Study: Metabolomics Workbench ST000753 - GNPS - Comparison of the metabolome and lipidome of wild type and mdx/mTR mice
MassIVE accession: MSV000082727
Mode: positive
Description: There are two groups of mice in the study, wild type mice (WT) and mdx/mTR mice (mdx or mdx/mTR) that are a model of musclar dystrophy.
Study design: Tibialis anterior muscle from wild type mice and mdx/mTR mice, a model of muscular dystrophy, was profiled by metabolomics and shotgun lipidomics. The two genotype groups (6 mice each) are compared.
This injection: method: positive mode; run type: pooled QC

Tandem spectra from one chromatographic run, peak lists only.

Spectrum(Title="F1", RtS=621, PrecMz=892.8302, ms2=[
    (59.063, 2),
    (88.114, 8),
    (575.391, 2),
    (577.523, 17),
    (578.520, 3),
    (579.537, 3),
    (612.614, 2),
    (827.668, 4),
    (857.696, 5),
    (857.731, 4),
    (857.756, 3),
    (857.843, 3),
    (875.726, 5),
    (892.825, 100)
])

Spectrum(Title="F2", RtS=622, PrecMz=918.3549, ms2=[
    (612.886, 30),
    (613.892, 100),
    (614.899, 31),
    (918.353, 76)
])

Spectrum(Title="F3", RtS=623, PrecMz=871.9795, ms2=[
    (573.481, 37),
    (574.495, 100),
    (575.504, 50),
    (576.503, 58),
    (577.520, 48),
    (597.490, 40),
    (598.497, 68),
    (598.514, 38),
    (600.511, 46),
    (613.608, 33),
    (614.628, 65),
    (784.579, 43),
    (853.845, 39),
    (854.732, 48)
])

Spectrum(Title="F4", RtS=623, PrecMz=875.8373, ms2=[
    (263.237, 9),
    (313.275, 5),
    (574.492, 6),
    (575.502, 70),
    (576.506, 87),
    (577.517, 65),
    (578.521, 84),
    (601.518, 69),
    (602.522, 100),
    (603.538, 12),
    (604.535, 25),
    (840.754, 10),
    (858.764, 53),
    (872.997, 7)
])

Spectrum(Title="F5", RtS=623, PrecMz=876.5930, ms2=[
    (263.237, 4),
    (575.504, 38),
    (576.507, 89),
    (577.512, 100),
    (578.522, 85),
    (579.525, 80),
    (601.520, 34),
    (602.522, 94),
    (603.526, 95),
    (604.538, 10),
    (605.542, 11),
    (841.754, 6),
    (859.767, 35),
    (873.992, 4)
])

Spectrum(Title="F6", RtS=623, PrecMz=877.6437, ms2=[
    (575.500, 13),
    (576.507, 49),
    (577.511, 90),
    (578.517, 100),
    (579.525, 73),
    (580.530, 56),
    (601.518, 10),
    (602.523, 46),
    (603.527, 91),
    (604.530, 77),
    (605.541, 7),
    (606.543, 6),
    (842.759, 4),
    (860.771, 28)
])

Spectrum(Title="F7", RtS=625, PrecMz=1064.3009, ms2=[
    (281.067, 2),
    (282.035, 6),
    (355.067, 37),
    (371.098, 20),
    (371.119, 2),
    (429.076, 5),
    (445.116, 22),
    (446.108, 9),
    (503.093, 5),
    (504.110, 5),
    (905.748, 39),
    (906.752, 11),
    (906.790, 11),
    (1064.310, 100)
])

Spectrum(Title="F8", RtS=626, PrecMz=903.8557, ms2=[
    (578.520, 8),
    (579.527, 8),
    (600.505, 13),
    (601.512, 30),
    (602.519, 57),
    (603.526, 84),
    (604.533, 100),
    (605.541, 62),
    (606.544, 50),
    (607.555, 7),
    (629.543, 12),
    (630.546, 12),
    (868.768, 8),
    (886.785, 52)
])

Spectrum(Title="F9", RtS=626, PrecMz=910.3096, ms2=[
    (601.510, 1),
    (603.524, 2),
    (604.523, 1),
    (605.842, 7),
    (606.848, 11),
    (607.854, 10),
    (608.858, 7),
    (609.876, 6),
    (609.907, 1),
    (610.879, 4),
    (611.882, 6),
    (612.871, 2),
    (612.894, 2),
    (910.299, 100)
])

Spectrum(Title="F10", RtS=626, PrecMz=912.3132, ms2=[
    (591.535, 7),
    (606.836, 1),
    (607.849, 17),
    (608.858, 20),
    (609.862, 18),
    (610.873, 11),
    (611.880, 9),
    (612.881, 5),
    (613.891, 2),
    (625.515, 2),
    (894.865, 5),
    (895.775, 1),
    (912.316, 100)
])

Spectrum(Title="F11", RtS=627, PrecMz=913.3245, ms2=[
    (264.269, 2),
    (591.531, 5),
    (592.536, 2),
    (607.862, 2),
    (608.859, 21),
    (609.865, 23),
    (610.871, 19),
    (611.875, 15),
    (612.886, 8),
    (613.893, 3),
    (614.615, 2),
    (894.863, 9),
    (895.869, 3),
    (913.323, 100)
])

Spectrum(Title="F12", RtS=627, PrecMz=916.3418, ms2=[
    (610.870, 4),
    (611.879, 41),
    (612.886, 36),
    (613.891, 13),
    (916.342, 100)
])

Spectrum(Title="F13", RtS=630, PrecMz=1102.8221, ms2=[
    (355.072, 19),
    (356.077, 8),
    (371.103, 21),
    (372.105, 12),
    (429.081, 8),
    (445.121, 7),
    (551.494, 32),
    (824.772, 71),
    (850.768, 7),
    (893.509, 8),
    (1007.588, 7),
    (1021.625, 16),
    (1042.953, 8),
    (1102.816, 100)
])

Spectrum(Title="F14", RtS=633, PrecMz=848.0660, ms2=[
    (548.471, 72),
    (549.480, 62),
    (549.506, 56),
    (550.485, 67),
    (550.514, 56),
    (573.495, 47),
    (574.488, 100),
    (574.515, 86),
    (575.510, 65),
    (576.504, 75),
    (602.511, 76),
    (760.596, 36),
    (830.743, 62),
    (830.881, 36)
])

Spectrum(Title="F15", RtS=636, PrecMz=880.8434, ms2=[
    (576.498, 7),
    (577.513, 19),
    (578.518, 48),
    (579.524, 84),
    (580.527, 100),
    (581.535, 73),
    (582.543, 18),
    (583.548, 10),
    (604.540, 15),
    (605.542, 48),
    (606.544, 74),
    (607.550, 51),
    (609.564, 4)
])

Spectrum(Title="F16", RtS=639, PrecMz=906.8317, ms2=[
    (576.510, 2),
    (577.511, 2),
    (602.524, 1),
    (603.532, 4),
    (604.534, 8),
    (605.539, 14),
    (606.547, 14),
    (607.553, 13),
    (608.564, 5),
    (609.570, 4),
    (632.562, 2),
    (633.576, 2),
    (889.807, 2),
    (906.834, 100)
])

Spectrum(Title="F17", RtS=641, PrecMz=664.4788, ms2=[
    (233.231, 4),
    (369.352, 100),
    (440.202, 7),
    (495.267, 23),
    (496.275, 22),
    (551.320, 14),
    (552.331, 31),
    (552.365, 7),
    (607.413, 4),
    (608.392, 43),
    (629.543, 13),
    (647.562, 6),
    (647.661, 4)
])

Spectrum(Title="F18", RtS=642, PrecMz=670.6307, ms2=[
    (162.132, 5),
    (262.240, 4),
    (369.347, 23),
    (370.356, 48),
    (371.359, 100),
    (372.359, 70),
    (373.362, 27),
    (670.627, 78)
])

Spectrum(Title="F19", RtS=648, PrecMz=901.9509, ms2=[
    (577.514, 5),
    (579.538, 7),
    (599.491, 7),
    (599.521, 4),
    (600.506, 10),
    (601.520, 51),
    (602.523, 100),
    (602.611, 4),
    (603.531, 31),
    (604.538, 74),
    (628.540, 7),
    (884.777, 33),
    (884.875, 4)
])

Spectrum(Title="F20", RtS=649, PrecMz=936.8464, ms2=[
    (88.113, 100),
    (591.572, 8)
])

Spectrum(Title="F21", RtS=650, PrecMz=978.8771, ms2=[
    (267.270, 2),
    (577.515, 1),
    (605.547, 13),
    (677.572, 18),
    (679.585, 10),
    (943.802, 1),
    (961.832, 1),
    (978.871, 100)
])

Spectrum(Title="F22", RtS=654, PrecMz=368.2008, ms2=[
    (88.112, 100),
    (89.116, 41),
    (90.119, 12),
    (219.214, 5),
    (243.214, 6),
    (257.219, 4),
    (323.310, 9),
    (351.253, 8)
])

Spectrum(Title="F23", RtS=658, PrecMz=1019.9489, ms2=[
    (369.352, 26),
    (651.592, 1),
    (737.692, 3),
    (885.771, 2),
    (912.822, 1),
    (937.819, 21),
    (1019.946, 100)
])

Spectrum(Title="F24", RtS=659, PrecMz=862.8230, ms2=[
    (561.517, 5),
    (563.531, 36),
    (565.555, 31),
    (575.502, 9),
    (577.518, 11),
    (589.553, 50),
    (591.570, 8),
    (603.529, 4),
    (605.555, 3),
    (845.799, 8),
    (845.867, 3),
    (862.812, 100)
])

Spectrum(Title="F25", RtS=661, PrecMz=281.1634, ms2=[
    (121.029, 4),
    (149.022, 57),
    (150.027, 73),
    (151.029, 100),
    (205.087, 5),
    (206.089, 8),
    (207.092, 21),
    (281.167, 27)
])

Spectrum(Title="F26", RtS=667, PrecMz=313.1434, ms2=[
    (65.043, 5),
    (91.054, 80),
    (149.025, 100),
    (205.084, 32),
    (269.033, 9),
    (296.205, 10),
    (313.147, 59)
])

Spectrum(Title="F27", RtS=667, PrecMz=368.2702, ms2=[
    (88.112, 100),
    (89.116, 50),
    (90.122, 6),
    (199.972, 6),
    (368.270, 71)
])

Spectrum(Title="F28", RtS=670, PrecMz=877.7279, ms2=[
    (576.507, 8),
    (577.519, 47),
    (578.525, 100),
    (580.539, 5),
    (603.535, 28),
    (604.541, 67),
    (877.734, 6)
])

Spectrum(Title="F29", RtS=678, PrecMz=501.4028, ms2=[
    (88.114, 9),
    (102.126, 10),
    (102.132, 9),
    (301.140, 7),
    (501.403, 100)
])

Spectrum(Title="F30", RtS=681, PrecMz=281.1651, ms2=[
    (149.022, 52),
    (150.026, 77),
    (151.028, 100),
    (206.089, 7),
    (207.090, 21),
    (281.167, 22)
])

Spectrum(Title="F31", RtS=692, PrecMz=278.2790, ms2=[
    (98.975, 36),
    (149.023, 100),
    (158.013, 76),
    (205.085, 47),
    (218.034, 8),
    (218.070, 25)
])

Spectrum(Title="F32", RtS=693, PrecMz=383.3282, ms2=[
    (301.140, 100),
    (383.331, 90)
])

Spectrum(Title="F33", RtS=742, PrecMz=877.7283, ms2=[
    (576.510, 4),
    (577.520, 30),
    (578.524, 55),
    (579.536, 2),
    (580.539, 3),
    (603.537, 17),
    (604.539, 36),
    (860.785, 4),
    (877.719, 100)
])
